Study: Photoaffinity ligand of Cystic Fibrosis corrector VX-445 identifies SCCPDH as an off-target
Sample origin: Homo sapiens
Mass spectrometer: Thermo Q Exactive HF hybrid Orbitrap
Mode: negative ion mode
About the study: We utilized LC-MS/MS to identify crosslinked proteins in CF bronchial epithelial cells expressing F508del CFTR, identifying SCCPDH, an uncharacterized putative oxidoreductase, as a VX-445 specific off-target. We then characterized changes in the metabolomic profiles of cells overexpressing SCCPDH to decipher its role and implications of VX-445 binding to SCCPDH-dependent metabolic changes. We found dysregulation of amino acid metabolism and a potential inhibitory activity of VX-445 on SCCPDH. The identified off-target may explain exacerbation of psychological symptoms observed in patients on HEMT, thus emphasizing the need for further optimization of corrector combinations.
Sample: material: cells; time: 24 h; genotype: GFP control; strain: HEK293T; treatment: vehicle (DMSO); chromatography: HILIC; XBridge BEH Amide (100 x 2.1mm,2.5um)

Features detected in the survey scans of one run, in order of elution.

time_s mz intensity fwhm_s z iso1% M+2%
198 302.066 1.9e5 16 - - -
198 154.995 4.3e4 13 - - -
199 136.862 2.6e4 2 - - -
199 227.937 2.8e4 12 - - -
199 343.072 2.5e4 7 - - -
199 354.106 2.1e5 8 1 16 -
199 197.006 1.5e5 11 - - -
200 329.085 6.2e4 16 - - -
200 144.967 3.2e4 14 - - -
201 201.088 3.5e4 6 - - -
201 106.041 1.2e5 1 - - -
202 171.986 3.1e4 15 - - -
202 230.959 3.9e4 12 - - -
202 151.025 2.5e5 13 1 7 -
203 88.012 6.0e4 11 - - -
203 200.986 2.7e4 6 - - -
203 171.946 3.9e4 54 - - -
204 371.086 2.7e4 6 - - -
205 261.088 2.3e5 8 1 4 -
205 106.040 9.0e4 1 - - -
207 106.041 8.9e4 1 - - -
208 75.009 6.2e4 20 - - -
210 106.041 7.4e4 1 - - -
215 106.041 6.1e4 1 - - -
216 114.030 3.5e4 11 - - -
220 146.982 3.5e4 21 - - -
221 173.045 7.2e4 7 - - -
223 106.041 5.3e4 1 - - -
227 307.112 1.1e5 11 - - -
229 116.034 3.6e4 6 - - -
229 224.999 3.8e4 19 - - -
231 201.038 2.1e5 25 1 7 -
232 157.011 1.5e5 26 - - -
232 194.103 1.4e5 10 - - -
232 245.114 3.4e4 7 - - -
232 174.001 1.1e5 15 - - -
232 106.040 7.5e4 2 - - -
232 212.998 2.4e4 3 - - -
233 347.121 7.8e4 9 1 19 -
233 257.089 6.9e4 8 - - -
